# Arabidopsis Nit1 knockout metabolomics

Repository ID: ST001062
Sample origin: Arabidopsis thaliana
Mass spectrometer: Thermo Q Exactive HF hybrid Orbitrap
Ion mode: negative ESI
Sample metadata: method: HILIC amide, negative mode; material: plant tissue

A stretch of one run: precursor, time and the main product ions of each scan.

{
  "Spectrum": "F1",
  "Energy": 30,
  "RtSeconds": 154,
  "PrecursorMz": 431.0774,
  "mz": [61.987, 190.050],
  "y": [1.00, 0.09]
}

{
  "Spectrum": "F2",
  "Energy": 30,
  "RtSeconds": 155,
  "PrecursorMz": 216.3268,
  "mz": [57.184, 124.891, 132.550, 148.293, 152.593, 170.885, 188.894],
  "y": [0.10, 0.75, 0.10, 0.11, 0.11, 0.19, 1.00]
}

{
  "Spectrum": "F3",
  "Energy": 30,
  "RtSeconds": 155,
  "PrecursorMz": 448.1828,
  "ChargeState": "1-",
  "mz": [61.987],
  "y": [1.00]
}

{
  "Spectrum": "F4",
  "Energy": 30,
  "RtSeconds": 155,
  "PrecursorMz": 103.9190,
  "mz": [103.919],
  "y": [1.00]
}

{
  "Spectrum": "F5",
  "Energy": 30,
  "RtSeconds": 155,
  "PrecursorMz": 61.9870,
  "mz": [61.987],
  "y": [1.00]
}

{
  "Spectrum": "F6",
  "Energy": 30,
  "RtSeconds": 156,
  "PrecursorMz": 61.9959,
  "mz": [61.987],
  "y": [1.00]
}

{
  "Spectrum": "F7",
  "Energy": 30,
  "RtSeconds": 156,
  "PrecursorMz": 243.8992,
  "mz": [61.987, 103.919, 151.915, 197.906, 215.920, 243.899],
  "y": [1.00, 0.04, 0.04, 0.45, 0.05, 0.48]
}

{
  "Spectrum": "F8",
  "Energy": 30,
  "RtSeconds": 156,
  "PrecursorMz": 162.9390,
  "mz": [61.987, 116.920],
  "y": [1.00, 0.21]
}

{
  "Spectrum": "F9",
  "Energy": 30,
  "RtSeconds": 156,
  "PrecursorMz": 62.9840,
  "mz": [62.984, 62.991],
  "y": [1.00, 0.30]
}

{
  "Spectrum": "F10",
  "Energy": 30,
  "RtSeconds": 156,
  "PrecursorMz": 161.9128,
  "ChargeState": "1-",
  "mz": [61.987, 115.920, 161.913],
  "y": [0.08, 1.00, 0.27]
}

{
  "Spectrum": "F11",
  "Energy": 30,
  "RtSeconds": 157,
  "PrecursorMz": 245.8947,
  "mz": [61.987, 199.901, 245.895],
  "y": [1.00, 0.39, 0.35]
}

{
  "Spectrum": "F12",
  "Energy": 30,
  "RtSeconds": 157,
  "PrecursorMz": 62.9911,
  "mz": [62.984, 62.991],
  "y": [1.00, 0.31]
}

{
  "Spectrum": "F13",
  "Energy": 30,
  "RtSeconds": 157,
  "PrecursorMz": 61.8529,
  "mz": [61.987],
  "y": [1.00]
}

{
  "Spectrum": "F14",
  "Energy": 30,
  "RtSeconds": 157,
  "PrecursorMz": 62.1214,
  "mz": [61.987],
  "y": [1.00]
}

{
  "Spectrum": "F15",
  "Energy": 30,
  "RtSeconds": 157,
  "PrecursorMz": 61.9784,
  "mz": [61.987],
  "y": [1.00]
}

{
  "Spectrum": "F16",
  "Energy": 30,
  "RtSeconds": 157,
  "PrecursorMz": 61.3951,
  "mz": [61.394, 61.398, 61.724, 61.854, 61.872, 61.882],
  "y": [1.00, 0.54, 0.15, 0.92, 0.16, 0.16]
}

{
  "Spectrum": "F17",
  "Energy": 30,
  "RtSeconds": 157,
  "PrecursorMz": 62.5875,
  "mz": [61.987, 62.984, 62.991],
  "y": [1.00, 0.02, 0.01]
}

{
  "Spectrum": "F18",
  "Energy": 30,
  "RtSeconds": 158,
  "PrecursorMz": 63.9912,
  "mz": [63.991],
  "y": [1.00]
}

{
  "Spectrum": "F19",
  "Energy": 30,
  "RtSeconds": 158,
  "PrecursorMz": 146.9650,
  "mz": [61.987],
  "y": [1.00]
}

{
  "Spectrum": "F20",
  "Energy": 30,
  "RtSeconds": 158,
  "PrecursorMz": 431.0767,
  "mz": [61.987, 190.050],
  "y": [1.00, 0.08]
}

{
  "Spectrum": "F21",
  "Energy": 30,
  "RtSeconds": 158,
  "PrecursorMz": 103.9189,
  "mz": [74.024, 103.919],
  "y": [0.01, 1.00]
}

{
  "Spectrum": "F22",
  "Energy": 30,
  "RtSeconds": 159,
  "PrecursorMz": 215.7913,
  "mz": [79.050, 158.163],
  "y": [0.89, 1.00]
}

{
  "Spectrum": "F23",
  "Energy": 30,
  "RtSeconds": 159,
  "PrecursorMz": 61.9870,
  "mz": [61.987],
  "y": [1.00]
}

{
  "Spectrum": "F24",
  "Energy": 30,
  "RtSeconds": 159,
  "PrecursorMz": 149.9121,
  "mz": [103.919],
  "y": [1.00]
}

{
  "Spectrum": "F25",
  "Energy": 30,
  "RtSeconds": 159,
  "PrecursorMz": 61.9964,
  "mz": [61.987],
  "y": [1.00]
}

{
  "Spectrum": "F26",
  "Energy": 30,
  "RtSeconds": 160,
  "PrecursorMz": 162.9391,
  "mz": [61.987, 116.920],
  "y": [1.00, 0.20]
}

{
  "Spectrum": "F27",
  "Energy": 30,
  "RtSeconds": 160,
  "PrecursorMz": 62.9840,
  "mz": [62.984, 62.991],
  "y": [1.00, 0.30]
}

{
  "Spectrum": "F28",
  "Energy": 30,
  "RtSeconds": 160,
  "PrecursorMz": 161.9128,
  "mz": [61.987, 115.920, 161.913],
  "y": [0.06, 1.00, 0.27]
}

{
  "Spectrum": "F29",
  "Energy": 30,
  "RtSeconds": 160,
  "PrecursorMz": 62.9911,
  "mz": [62.984, 62.991],
  "y": [1.00, 0.31]
}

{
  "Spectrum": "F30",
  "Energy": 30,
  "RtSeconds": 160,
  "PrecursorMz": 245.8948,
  "mz": [61.987, 199.901, 245.895],
  "y": [1.00, 0.40, 0.39]
}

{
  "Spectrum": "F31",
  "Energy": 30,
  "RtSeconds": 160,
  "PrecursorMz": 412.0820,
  "mz": [61.987],
  "y": [1.00]
}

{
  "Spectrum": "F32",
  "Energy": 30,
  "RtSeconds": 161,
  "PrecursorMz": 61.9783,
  "mz": [61.987],
  "y": [1.00]
}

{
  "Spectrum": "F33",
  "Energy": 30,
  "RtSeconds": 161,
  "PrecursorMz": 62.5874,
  "mz": [61.987, 62.984, 62.991],
  "y": [1.00, 0.02, 0.01]
}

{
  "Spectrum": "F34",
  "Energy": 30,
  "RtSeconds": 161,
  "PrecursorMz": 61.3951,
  "mz": [61.392, 61.396, 61.420, 61.578, 61.852],
  "y": [0.17, 1.00, 0.16, 0.34, 0.36]
}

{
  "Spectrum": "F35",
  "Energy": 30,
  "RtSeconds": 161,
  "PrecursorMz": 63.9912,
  "mz": [63.991],
  "y": [1.00]
}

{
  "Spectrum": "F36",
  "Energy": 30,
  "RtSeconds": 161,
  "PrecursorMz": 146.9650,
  "mz": [61.987],
  "y": [1.00]
}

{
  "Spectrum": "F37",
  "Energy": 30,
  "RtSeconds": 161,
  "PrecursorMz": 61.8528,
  "mz": [61.987],
  "y": [1.00]
}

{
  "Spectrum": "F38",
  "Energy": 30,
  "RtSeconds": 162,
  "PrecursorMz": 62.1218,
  "mz": [61.987],
  "y": [1.00]
}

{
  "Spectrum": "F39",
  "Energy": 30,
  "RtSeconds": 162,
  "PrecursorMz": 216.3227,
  "mz": [61.987, 71.934, 124.066, 124.890, 188.894],
  "y": [0.22, 0.18, 0.21, 0.69, 1.00]
}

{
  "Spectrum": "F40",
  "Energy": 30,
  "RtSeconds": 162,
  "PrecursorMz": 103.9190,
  "mz": [65.058, 103.919],
  "y": [0.01, 1.00]
}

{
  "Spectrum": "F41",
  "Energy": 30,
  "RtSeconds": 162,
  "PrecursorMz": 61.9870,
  "mz": [61.987],
  "y": [1.00]
}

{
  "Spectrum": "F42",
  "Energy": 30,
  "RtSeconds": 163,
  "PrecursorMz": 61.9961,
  "mz": [61.987],
  "y": [1.00]
}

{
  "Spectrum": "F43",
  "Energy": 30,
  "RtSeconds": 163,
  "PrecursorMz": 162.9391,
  "mz": [61.987, 116.920],
  "y": [1.00, 0.20]
}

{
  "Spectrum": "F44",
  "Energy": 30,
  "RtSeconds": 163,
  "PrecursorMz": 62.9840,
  "mz": [62.984, 62.991],
  "y": [1.00, 0.30]
}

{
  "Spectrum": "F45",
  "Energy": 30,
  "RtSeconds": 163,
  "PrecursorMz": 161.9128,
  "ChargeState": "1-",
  "mz": [61.987, 115.920, 161.913],
  "y": [0.05, 1.00, 0.28]
}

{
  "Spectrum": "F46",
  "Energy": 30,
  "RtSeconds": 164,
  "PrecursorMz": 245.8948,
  "mz": [61.987, 199.901, 245.895],
  "y": [1.00, 0.38, 0.43]
}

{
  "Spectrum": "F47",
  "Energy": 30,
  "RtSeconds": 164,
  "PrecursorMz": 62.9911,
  "mz": [62.984, 62.991],
  "y": [1.00, 0.31]
}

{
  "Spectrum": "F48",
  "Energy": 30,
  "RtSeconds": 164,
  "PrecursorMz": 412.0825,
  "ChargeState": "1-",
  "mz": [61.987],
  "y": [1.00]
}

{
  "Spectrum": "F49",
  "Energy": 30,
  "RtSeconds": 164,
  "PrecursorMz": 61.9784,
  "mz": [61.987],
  "y": [1.00]
}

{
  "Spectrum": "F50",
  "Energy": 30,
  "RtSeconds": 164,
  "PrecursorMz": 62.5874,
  "mz": [61.987, 62.984, 62.991],
  "y": [1.00, 0.02, 0.01]
}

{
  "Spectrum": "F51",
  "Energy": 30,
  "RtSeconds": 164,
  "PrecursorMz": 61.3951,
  "mz": [61.393, 61.397, 61.421, 61.580, 61.590, 61.724, 61.853],
  "y": [0.17, 0.40, 0.11, 0.14, 0.07, 0.06, 1.00]
}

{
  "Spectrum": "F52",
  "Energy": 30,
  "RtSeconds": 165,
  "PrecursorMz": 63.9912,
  "mz": [63.991],
  "y": [1.00]
}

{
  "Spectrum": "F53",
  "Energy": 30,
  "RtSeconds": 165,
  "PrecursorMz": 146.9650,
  "mz": [61.987],
  "y": [1.00]
}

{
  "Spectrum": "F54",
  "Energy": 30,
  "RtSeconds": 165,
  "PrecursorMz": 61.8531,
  "mz": [61.987],
  "y": [1.00]
}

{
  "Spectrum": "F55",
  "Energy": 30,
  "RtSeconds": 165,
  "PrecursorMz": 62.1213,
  "mz": [61.987],
  "y": [1.00]
}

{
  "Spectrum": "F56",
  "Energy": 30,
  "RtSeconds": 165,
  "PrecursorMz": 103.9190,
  "mz": [103.919],
  "y": [1.00]
}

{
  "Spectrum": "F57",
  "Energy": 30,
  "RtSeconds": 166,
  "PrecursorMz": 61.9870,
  "mz": [61.987],
  "y": [1.00]
}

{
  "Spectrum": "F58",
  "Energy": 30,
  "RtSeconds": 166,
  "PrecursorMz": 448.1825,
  "mz": [61.987],
  "y": [1.00]
}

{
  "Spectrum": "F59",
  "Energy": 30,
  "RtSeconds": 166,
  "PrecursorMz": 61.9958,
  "mz": [61.987],
  "y": [1.00]
}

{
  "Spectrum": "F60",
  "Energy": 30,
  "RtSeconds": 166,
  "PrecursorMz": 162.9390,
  "mz": [61.987, 116.920],
  "y": [1.00, 0.19]
}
